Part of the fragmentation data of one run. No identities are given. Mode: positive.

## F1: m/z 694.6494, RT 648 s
383.408 <9%>, 395.371 <4%>, 409.420 <4%>, 410.416 <6%>, 413.380 <100%>, 414.384 <9%>, 676.591 <6%>, 676.628 <5%>, 676.685 <33%>, 694.656 <6%>

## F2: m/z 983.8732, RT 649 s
355.300 <2%>, 384.326 <20%>, 401.351 <26%>, 665.594 <100%>, 666.591 <12%>, 683.606 <20%>, 947.850 <15%>, 965.859 <35%>, 983.868 <79%>

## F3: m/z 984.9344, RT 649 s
384.326 <19%>, 385.329 <12%>, 401.350 <23%>, 402.355 <15%>, 665.594 <46%>, 666.596 <100%>, 683.604 <7%>, 684.607 <15%>, 948.853 <16%>, 966.862 <39%>

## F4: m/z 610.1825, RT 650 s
73.048 <11%>, 147.065 <9%>, 221.084 <30%>, 266.999 <32%>, 281.051 <31%>, 326.964 <7%>, 355.069 <100%>, 400.984 <16%>, 415.034 <9%>, 610.182 <55%>

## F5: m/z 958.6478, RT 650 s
251.185 <45%>, 267.003 <12%>, 279.180 <33%>, 281.050 <9%>, 296.207 <100%>, 355.062 <5%>, 551.331 <11%>, 607.399 <9%>, 663.453 <78%>, 958.657 <9%>

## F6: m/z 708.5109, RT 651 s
383.142 <3%>, 384.325 <3%>, 439.203 <13%>, 495.266 <50%>, 551.328 <53%>, 607.390 <61%>, 608.395 <2%>, 663.452 <100%>, 664.456 <4%>, 708.511 <50%>

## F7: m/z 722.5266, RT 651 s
60.084 <8%>, 383.141 <7%>, 439.205 <17%>, 493.715 <3%>, 495.264 <54%>, 551.330 <47%>, 607.389 <50%>, 663.451 <93%>, 708.606 <5%>, 722.525 <100%>

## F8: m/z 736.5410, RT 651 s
74.098 <53%>, 439.205 <6%>, 495.264 <29%>, 551.312 <9%>, 551.336 <5%>, 607.387 <14%>, 607.413 <7%>, 663.452 <16%>, 663.483 <4%>, 736.540 <100%>

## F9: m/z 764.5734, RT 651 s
102.092 <3%>, 102.129 <100%>, 495.247 <3%>, 495.270 <11%>, 551.318 <9%>, 607.391 <13%>, 663.452 <25%>, 664.453 <3%>, 764.581 <18%>

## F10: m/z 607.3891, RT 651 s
327.082 <8%>, 383.137 <23%>, 439.200 <40%>, 495.261 <100%>, 551.308 <15%>, 551.328 <41%>, 607.385 <62%>

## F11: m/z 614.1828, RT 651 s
73.049 <21%>, 221.088 <21%>, 268.999 <30%>, 283.047 <35%>, 355.073 <24%>, 356.069 <41%>, 357.067 <100%>, 358.068 <55%>, 359.069 <53%>, 614.179 <99%>

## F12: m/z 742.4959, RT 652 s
80.051 <100%>, 439.203 <7%>, 495.266 <24%>, 551.330 <30%>, 607.391 <40%>, 663.452 <69%>, 664.459 <3%>, 685.435 <10%>, 742.493 <57%>

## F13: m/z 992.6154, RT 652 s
122.097 <2%>, 330.171 <11%>, 551.328 <5%>, 607.389 <16%>, 663.449 <100%>, 663.514 <2%>, 680.484 <9%>

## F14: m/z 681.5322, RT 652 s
439.202 <13%>, 440.207 <16%>, 495.265 <27%>, 496.269 <58%>, 551.326 <18%>, 552.330 <54%>, 607.391 <9%>, 608.392 <83%>, 609.408 <18%>, 664.453 <100%>

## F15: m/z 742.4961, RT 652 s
80.051 <100%>, 439.203 <11%>, 440.208 <5%>, 495.265 <41%>, 496.269 <9%>, 551.328 <38%>, 552.334 <5%>, 607.390 <52%>, 663.451 <83%>, 742.493 <60%>

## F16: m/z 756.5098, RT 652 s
80.051 <24%>, 94.066 <24%>, 383.142 <9%>, 383.167 <5%>, 439.204 <48%>, 495.264 <100%>, 551.320 <66%>, 607.389 <32%>, 663.451 <23%>, 756.510 <12%>

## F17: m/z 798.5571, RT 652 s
91.054 <7%>, 136.019 <3%>, 136.077 <4%>, 136.112 <100%>, 439.197 <6%>, 495.266 <11%>, 551.316 <10%>, 607.384 <19%>, 663.448 <26%>, 798.552 <14%>

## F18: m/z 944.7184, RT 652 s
439.197 <3%>, 495.264 <12%>, 551.331 <24%>, 607.389 <28%>, 609.402 <3%>, 663.451 <100%>, 664.434 <3%>, 665.451 <3%>, 944.717 <13%>

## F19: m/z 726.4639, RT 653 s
327.077 <5%>, 383.140 <8%>, 439.203 <13%>, 495.264 <16%>, 551.320 <3%>, 685.431 <100%>

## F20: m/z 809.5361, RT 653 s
145.140 <9%>, 147.093 <100%>, 495.251 <7%>, 551.308 <7%>, 663.454 <11%>, 667.318 <27%>, 685.458 <23%>, 724.587 <8%>, 809.540 <34%>

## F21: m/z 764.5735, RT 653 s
102.093 <2%>, 102.129 <100%>, 495.266 <9%>, 551.323 <11%>, 607.390 <16%>, 663.448 <32%>, 664.471 <3%>, 764.566 <35%>

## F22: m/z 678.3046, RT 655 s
133.089 <45%>, 136.063 <15%>, 152.058 <32%>, 204.121 <56%>, 549.485 <61%>, 660.580 <100%>, 661.449 <67%>

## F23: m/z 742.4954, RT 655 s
80.051 <100%>, 383.143 <2%>, 439.204 <7%>, 495.265 <29%>, 551.328 <34%>, 607.388 <42%>, 663.452 <74%>, 742.493 <61%>

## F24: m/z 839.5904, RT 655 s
122.098 <100%>, 176.145 <25%>, 177.127 <4%>, 566.521 <26%>, 663.442 <14%>, 804.677 <31%>

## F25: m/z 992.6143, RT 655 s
330.171 <8%>, 495.261 <2%>, 551.325 <7%>, 607.385 <21%>, 663.452 <100%>, 680.474 <11%>

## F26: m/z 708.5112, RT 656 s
383.137 <4%>, 439.200 <17%>, 495.261 <54%>, 551.323 <52%>, 607.385 <72%>, 608.390 <3%>, 663.446 <100%>, 664.454 <4%>, 708.504 <46%>

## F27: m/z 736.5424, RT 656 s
74.098 <100%>, 383.135 <6%>, 439.204 <17%>, 495.268 <42%>, 551.328 <27%>, 581.512 <3%>, 607.391 <21%>, 663.450 <26%>, 708.601 <10%>, 736.532 <88%>

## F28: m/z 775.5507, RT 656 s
113.108 <100%>, 572.303 <15%>, 663.443 <10%>, 685.416 <5%>, 685.445 <20%>, 687.433 <5%>, 698.634 <8%>, 702.607 <5%>, 736.594 <11%>, 736.641 <73%>

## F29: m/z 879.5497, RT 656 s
195.039 <11%>, 217.104 <100%>, 217.162 <13%>, 339.288 <11%>, 607.399 <10%>, 663.443 <23%>, 663.464 <8%>, 685.429 <27%>, 708.529 <12%>, 879.556 <22%>

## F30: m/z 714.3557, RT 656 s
384.326 <10%>, 385.326 <17%>, 401.350 <9%>, 402.358 <9%>, 414.376 <11%>, 415.376 <27%>, 431.400 <13%>, 432.404 <11%>, 695.654 <6%>, 696.639 <100%>

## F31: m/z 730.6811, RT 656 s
384.325 <32%>, 386.340 <11%>, 401.354 <21%>, 414.371 <43%>, 431.397 <17%>, 667.615 <41%>, 685.615 <6%>, 694.625 <7%>, 695.640 <100%>, 713.652 <41%>

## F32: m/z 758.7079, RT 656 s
384.327 <22%>, 386.341 <9%>, 401.353 <23%>, 414.373 <64%>, 431.403 <17%>, 695.637 <100%>, 696.651 <9%>, 713.631 <19%>, 713.663 <19%>, 758.716 <5%>

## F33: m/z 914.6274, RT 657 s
235.155 <11%>, 252.178 <27%>, 355.294 <7%>, 384.329 <36%>, 401.350 <10%>, 551.327 <14%>, 607.380 <17%>, 607.402 <8%>, 663.452 <100%>, 665.603 <10%>

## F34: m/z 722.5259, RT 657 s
60.083 <5%>, 355.297 <3%>, 384.327 <9%>, 439.207 <7%>, 495.264 <29%>, 551.328 <27%>, 607.388 <45%>, 663.453 <72%>, 665.595 <5%>, 722.528 <100%>

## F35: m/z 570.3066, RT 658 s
254.283 <3%>, 266.283 <15%>, 284.293 <13%>, 286.271 <7%>, 325.137 <4%>, 534.507 <4%>, 534.525 <3%>, 534.545 <4%>, 552.488 <5%>, 552.529 <100%>

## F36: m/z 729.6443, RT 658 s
384.326 <77%>, 401.353 <45%>, 665.567 <25%>, 665.625 <14%>, 666.606 <20%>, 667.619 <30%>, 667.638 <14%>, 693.597 <27%>, 693.622 <100%>, 729.640 <36%>

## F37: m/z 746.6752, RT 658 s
339.292 <4%>, 355.302 <4%>, 384.328 <35%>, 401.352 <35%>, 549.485 <5%>, 665.596 <100%>, 666.591 <4%>, 683.602 <21%>, 701.617 <51%>, 746.671 <6%>

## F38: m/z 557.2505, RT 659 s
111.114 <71%>, 238.224 <59%>, 264.255 <62%>, 268.270 <63%>, 284.293 <32%>, 383.131 <37%>, 494.493 <21%>, 522.469 <66%>, 539.517 <44%>, 539.532 <100%>

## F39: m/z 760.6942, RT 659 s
355.297 <4%>, 384.325 <30%>, 401.354 <25%>, 665.597 <100%>, 666.612 <4%>, 683.607 <20%>, 697.652 <3%>, 701.617 <50%>

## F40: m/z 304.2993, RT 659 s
58.068 <8%>, 71.087 <3%>, 91.055 <67%>, 94.067 <4%>, 111.116 <1%>, 212.240 <32%>, 216.141 <2%>, 304.300 <100%>

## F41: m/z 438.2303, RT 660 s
79.057 <15%>, 91.057 <49%>, 105.072 <17%>, 107.048 <46%>, 133.064 <100%>, 163.078 <49%>, 221.102 <13%>, 223.110 <19%>, 353.132 <48%>, 438.224 <36%>

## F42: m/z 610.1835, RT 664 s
73.049 <9%>, 147.065 <8%>, 221.086 <30%>, 266.998 <26%>, 281.051 <31%>, 339.282 <5%>, 355.071 <100%>, 400.972 <5%>, 415.032 <11%>, 610.179 <65%>

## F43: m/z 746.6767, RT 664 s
285.243 <9%>, 339.289 <9%>, 355.299 <5%>, 384.327 <46%>, 401.354 <33%>, 549.483 <13%>, 665.595 <100%>, 683.602 <26%>, 701.613 <51%>, 746.673 <7%>

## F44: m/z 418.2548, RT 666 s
46.069 <44%>, 83.047 <11%>, 111.044 <53%>, 129.057 <64%>, 201.113 <100%>, 311.149 <17%>, 329.172 <10%>, 401.217 <50%>, 401.233 <11%>, 418.249 <53%>

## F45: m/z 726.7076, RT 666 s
100.112 <3%>, 364.338 <3%>, 364.360 <9%>, 381.385 <58%>, 645.625 <100%>, 663.620 <5%>, 663.645 <16%>, 667.668 <4%>, 681.649 <75%>, 685.460 <4%>

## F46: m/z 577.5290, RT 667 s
123.055 <4%>, 305.291 <3%>, 317.294 <3%>, 333.288 <13%>, 513.507 <7%>, 541.499 <33%>, 559.517 <100%>

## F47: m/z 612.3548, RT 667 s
107.049 <44%>, 133.064 <46%>, 147.080 <50%>, 223.130 <64%>, 281.047 <69%>, 283.055 <40%>, 355.069 <83%>, 357.058 <100%>, 559.517 <83%>, 612.352 <80%>

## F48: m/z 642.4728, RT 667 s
308.253 <7%>, 339.196 <6%>, 356.222 <5%>, 360.324 <9%>, 374.232 <10%>, 398.240 <8%>, 563.444 <7%>, 624.441 <12%>, 624.469 <14%>, 642.468 <100%>

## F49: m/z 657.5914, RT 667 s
105.071 <6%>, 131.091 <10%>, 358.308 <77%>, 367.295 <14%>, 375.338 <27%>, 384.328 <39%>, 401.358 <24%>, 639.575 <100%>, 639.610 <11%>, 657.594 <67%>

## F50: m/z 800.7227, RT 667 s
136.063 <16%>, 384.321 <26%>, 401.348 <28%>, 523.468 <12%>, 662.492 <14%>, 665.598 <100%>, 683.604 <27%>, 701.618 <55%>, 701.647 <12%>, 800.716 <31%>

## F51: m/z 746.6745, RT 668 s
355.296 <4%>, 367.294 <2%>, 384.325 <35%>, 401.350 <39%>, 665.594 <100%>, 683.602 <19%>, 693.627 <2%>, 701.616 <50%>, 707.607 <9%>, 746.673 <5%>

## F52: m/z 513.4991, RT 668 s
69.067 <20%>, 80.051 <39%>, 81.074 <10%>, 83.082 <30%>, 135.113 <25%>, 163.150 <21%>, 237.216 <34%>, 254.247 <100%>, 268.264 <27%>, 496.466 <18%>

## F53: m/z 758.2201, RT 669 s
281.054 <31%>, 384.309 <54%>, 414.382 <45%>, 415.027 <28%>, 647.660 <29%>, 667.606 <30%>, 695.643 <100%>, 713.641 <28%>, 713.667 <58%>, 758.220 <32%>

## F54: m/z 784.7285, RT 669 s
102.129 <17%>, 122.096 <35%>, 384.326 <53%>, 386.329 <29%>, 403.363 <22%>, 409.389 <15%>, 667.597 <60%>, 667.633 <32%>, 685.616 <100%>, 784.723 <14%>

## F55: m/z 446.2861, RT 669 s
46.068 <4%>, 74.097 <23%>, 80.050 <4%>, 86.095 <12%>, 446.293 <100%>

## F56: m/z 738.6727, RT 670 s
115.087 <19%>, 425.390 <25%>, 549.479 <21%>, 647.663 <29%>, 675.651 <32%>, 703.641 <100%>, 703.680 <17%>, 721.638 <88%>, 721.676 <22%>, 738.666 <38%>

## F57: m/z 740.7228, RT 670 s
364.361 <7%>, 381.383 <30%>, 645.632 <100%>, 663.615 <13%>, 663.642 <23%>, 681.604 <3%>, 681.649 <85%>, 682.638 <4%>, 722.596 <7%>, 723.574 <5%>

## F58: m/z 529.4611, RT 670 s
71.089 <45%>, 87.048 <100%>, 89.062 <81%>, 90.062 <41%>, 133.086 <56%>, 134.094 <50%>, 135.117 <37%>, 149.059 <52%>, 177.111 <43%>, 259.171 <52%>

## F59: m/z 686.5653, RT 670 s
384.326 <16%>, 385.329 <16%>, 386.342 <31%>, 387.346 <29%>, 401.353 <7%>, 402.354 <11%>, 403.368 <12%>, 404.373 <13%>, 668.614 <100%>, 669.626 <10%>

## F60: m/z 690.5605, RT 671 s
71.084 <2%>, 111.117 <1%>, 251.107 <3%>, 355.300 <2%>, 433.081 <3%>, 535.504 <2%>, 690.558 <100%>

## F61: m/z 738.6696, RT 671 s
70.067 <21%>, 115.085 <19%>, 185.129 <28%>, 425.398 <19%>, 549.474 <50%>, 647.628 <37%>, 690.560 <40%>, 703.627 <93%>, 721.656 <82%>, 738.670 <100%>

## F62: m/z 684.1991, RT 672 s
147.066 <8%>, 207.032 <12%>, 221.084 <19%>, 266.999 <12%>, 281.052 <12%>, 341.017 <71%>, 355.070 <37%>, 400.985 <7%>, 429.087 <80%>, 684.199 <100%>

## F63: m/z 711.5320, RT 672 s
207.037 <10%>, 221.083 <7%>, 341.021 <15%>, 381.383 <7%>, 382.397 <9%>, 383.401 <8%>, 384.395 <10%>, 648.645 <74%>, 666.652 <41%>, 711.522 <100%>

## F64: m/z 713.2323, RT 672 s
105.070 <4%>, 384.324 <23%>, 401.355 <20%>, 414.374 <38%>, 431.395 <12%>, 650.574 <6%>, 650.669 <4%>, 668.626 <8%>, 695.646 <100%>, 711.512 <4%>

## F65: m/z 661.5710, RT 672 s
136.062 <6%>, 264.255 <1%>, 264.276 <2%>, 278.289 <2%>, 282.275 <1%>, 323.245 <5%>, 323.262 <1%>, 340.303 <3%>, 626.586 <1%>, 661.567 <100%>

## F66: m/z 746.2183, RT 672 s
355.301 <3%>, 367.305 <5%>, 384.327 <33%>, 386.336 <4%>, 401.350 <30%>, 665.597 <100%>, 683.609 <18%>, 693.616 <3%>, 701.618 <45%>, 729.635 <3%>

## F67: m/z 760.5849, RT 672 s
184.073 <7%>, 299.259 <2%>, 339.293 <2%>, 355.299 <4%>, 384.326 <34%>, 401.351 <28%>, 563.506 <3%>, 665.595 <100%>, 683.604 <22%>, 701.617 <54%>

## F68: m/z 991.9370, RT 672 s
381.380 <7%>, 384.315 <5%>, 384.333 <14%>, 401.345 <6%>, 645.621 <33%>, 663.650 <8%>, 665.593 <19%>, 673.651 <37%>, 973.925 <19%>, 991.924 <100%>

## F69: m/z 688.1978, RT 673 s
341.022 <12%>, 343.013 <23%>, 344.017 <14%>, 345.017 <11%>, 357.067 <18%>, 431.089 <25%>, 433.084 <25%>, 670.625 <15%>, 671.621 <11%>, 688.198 <100%>

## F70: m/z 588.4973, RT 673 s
89.060 <5%>, 181.091 <10%>, 217.109 <3%>, 334.232 <4%>, 570.561 <14%>, 588.495 <100%>

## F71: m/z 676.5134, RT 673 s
105.066 <1%>, 136.062 <34%>, 535.508 <4%>, 578.566 <2%>, 641.572 <12%>, 641.597 <10%>, 659.595 <9%>, 676.518 <100%>

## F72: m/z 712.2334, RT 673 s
46.069 <11%>, 83.089 <9%>, 523.456 <6%>, 649.630 <10%>, 649.650 <10%>, 649.684 <10%>, 667.649 <41%>, 681.665 <7%>, 694.610 <28%>, 712.232 <100%>

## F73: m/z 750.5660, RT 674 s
71.086 <4%>, 89.063 <6%>, 477.322 <10%>, 547.488 <15%>, 595.530 <100%>, 665.453 <4%>, 665.503 <16%>, 750.562 <68%>

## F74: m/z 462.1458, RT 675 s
60.085 <3%>, 73.049 <36%>, 147.063 <15%>, 241.209 <59%>, 341.015 <100%>, 341.034 <23%>, 445.122 <27%>

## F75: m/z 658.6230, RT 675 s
358.307 <71%>, 359.313 <40%>, 375.335 <47%>, 385.334 <21%>, 386.339 <38%>, 402.359 <27%>, 403.372 <36%>, 613.560 <27%>, 640.577 <100%>, 641.587 <47%>

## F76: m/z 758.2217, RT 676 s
281.052 <46%>, 386.344 <29%>, 414.372 <33%>, 603.530 <100%>, 667.616 <50%>, 685.627 <39%>, 695.651 <64%>, 713.670 <28%>, 740.599 <58%>, 758.228 <45%>

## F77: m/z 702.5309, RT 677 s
384.325 <37%>, 385.330 <31%>, 386.341 <25%>, 401.351 <24%>, 402.355 <28%>, 403.369 <11%>, 666.598 <100%>, 667.612 <60%>, 684.607 <20%>, 685.621 <21%>

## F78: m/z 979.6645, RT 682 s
150.079 <7%>, 155.076 <6%>, 355.066 <2%>, 645.630 <3%>, 979.660 <100%>

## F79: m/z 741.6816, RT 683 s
381.382 <12%>, 382.393 <16%>, 384.323 <20%>, 442.401 <28%>, 646.630 <100%>, 664.630 <17%>, 664.658 <12%>, 682.652 <77%>, 723.671 <36%>, 741.688 <14%>

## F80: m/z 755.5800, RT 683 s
363.168 <31%>, 381.384 <16%>, 419.230 <22%>, 475.297 <42%>, 646.597 <32%>, 646.626 <47%>, 682.646 <72%>, 737.591 <23%>, 738.568 <49%>, 755.571 <100%>

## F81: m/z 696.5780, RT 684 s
355.376 <8%>, 423.309 <70%>, 425.310 <10%>, 425.333 <31%>, 549.482 <100%>, 619.617 <59%>, 637.624 <19%>, 637.648 <11%>, 678.611 <69%>, 678.645 <8%>

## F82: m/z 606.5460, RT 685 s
266.249 <22%>, 287.286 <20%>, 304.297 <34%>, 322.312 <15%>, 540.511 <23%>, 552.509 <63%>, 570.519 <36%>, 588.488 <47%>, 588.529 <74%>, 606.539 <100%>

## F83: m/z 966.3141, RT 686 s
221.084 <18%>, 281.055 <21%>, 341.022 <43%>, 355.067 <77%>, 371.095 <48%>, 429.081 <100%>, 445.126 <37%>, 577.119 <20%>, 889.178 <28%>, 966.315 <36%>

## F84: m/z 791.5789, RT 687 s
384.323 <8%>, 385.332 <6%>, 602.539 <6%>, 666.594 <20%>, 683.620 <6%>, 684.612 <7%>, 702.622 <18%>, 706.612 <6%>, 723.603 <100%>, 791.569 <66%>

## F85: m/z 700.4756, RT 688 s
384.328 <48%>, 401.355 <34%>, 537.495 <11%>, 615.482 <38%>, 642.547 <10%>, 664.587 <19%>, 665.592 <100%>, 682.622 <19%>, 683.595 <26%>, 683.625 <13%>

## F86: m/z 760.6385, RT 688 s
355.300 <4%>, 384.327 <37%>, 401.348 <30%>, 598.569 <2%>, 665.595 <100%>, 683.607 <22%>, 701.618 <58%>

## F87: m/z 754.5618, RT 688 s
162.076 <6%>, 217.194 <6%>, 364.276 <17%>, 381.387 <14%>, 645.635 <100%>, 663.634 <33%>, 676.655 <8%>, 681.608 <13%>, 681.646 <68%>, 754.573 <21%>

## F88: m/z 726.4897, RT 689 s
100.113 <3%>, 364.358 <8%>, 381.384 <33%>, 641.513 <19%>, 645.628 <100%>, 649.636 <2%>, 649.664 <3%>, 663.637 <28%>, 667.652 <4%>, 681.651 <91%>

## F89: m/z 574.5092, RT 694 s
100.114 <11%>, 283.259 <36%>, 335.117 <6%>, 403.244 <6%>, 574.517 <100%>

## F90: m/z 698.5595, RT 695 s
332.300 <12%>, 374.337 <22%>, 416.394 <72%>, 509.493 <10%>, 618.544 <46%>, 619.517 <100%>, 619.554 <9%>, 662.589 <9%>, 662.615 <17%>, 680.616 <28%>

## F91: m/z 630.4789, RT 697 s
99.115 <40%>, 177.114 <27%>, 181.084 <54%>, 375.328 <59%>, 578.542 <49%>, 613.435 <75%>, 613.460 <75%>, 613.560 <100%>, 613.582 <75%>, 630.480 <89%>

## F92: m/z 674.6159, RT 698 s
105.070 <3%>, 243.219 <3%>, 355.303 <4%>, 358.311 <19%>, 375.340 <14%>, 384.325 <11%>, 401.358 <9%>, 639.577 <100%>, 657.563 <4%>, 657.595 <22%>

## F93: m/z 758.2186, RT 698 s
147.065 <9%>, 207.032 <5%>, 221.084 <16%>, 281.050 <60%>, 341.017 <30%>, 355.069 <20%>, 415.036 <19%>, 429.086 <26%>, 503.108 <28%>, 758.217 <100%>

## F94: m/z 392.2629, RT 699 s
80.053 <44%>, 87.046 <45%>, 107.050 <12%>, 133.067 <31%>, 134.068 <24%>, 149.023 <92%>, 150.026 <34%>, 164.079 <19%>, 375.193 <16%>, 392.263 <100%>

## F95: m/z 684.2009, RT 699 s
73.048 <19%>, 221.086 <20%>, 341.019 <66%>, 355.070 <37%>, 381.385 <18%>, 384.331 <33%>, 429.083 <58%>, 648.641 <21%>, 666.606 <58%>, 684.201 <100%>

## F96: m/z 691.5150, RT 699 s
149.134 <3%>, 151.062 <100%>, 384.335 <3%>, 691.515 <81%>

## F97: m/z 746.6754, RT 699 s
355.296 <4%>, 384.325 <34%>, 401.350 <34%>, 665.594 <100%>, 666.599 <3%>, 669.623 <3%>, 683.609 <17%>, 693.627 <2%>, 701.615 <43%>, 746.673 <5%>

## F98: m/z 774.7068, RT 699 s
74.099 <28%>, 353.287 <22%>, 384.326 <100%>, 401.358 <77%>, 665.591 <65%>, 665.613 <24%>, 683.595 <27%>, 693.627 <23%>, 701.612 <41%>, 701.644 <16%>

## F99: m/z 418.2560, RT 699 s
46.070 <93%>, 101.061 <32%>, 111.044 <42%>, 129.057 <95%>, 183.100 <27%>, 201.110 <100%>, 329.158 <63%>, 401.196 <23%>, 401.217 <81%>, 418.252 <73%>

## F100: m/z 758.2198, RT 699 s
147.067 <10%>, 221.084 <15%>, 281.051 <55%>, 341.018 <26%>, 355.069 <19%>, 415.039 <13%>, 429.087 <23%>, 503.107 <30%>, 707.611 <11%>, 758.221 <100%>

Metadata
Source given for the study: unidentified soil organisms
Mass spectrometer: TripleTOF 5600
Method: positive mode, TripleTOF 5600
Material: soil
Data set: Nitrogen deposition soil samples
MassIVE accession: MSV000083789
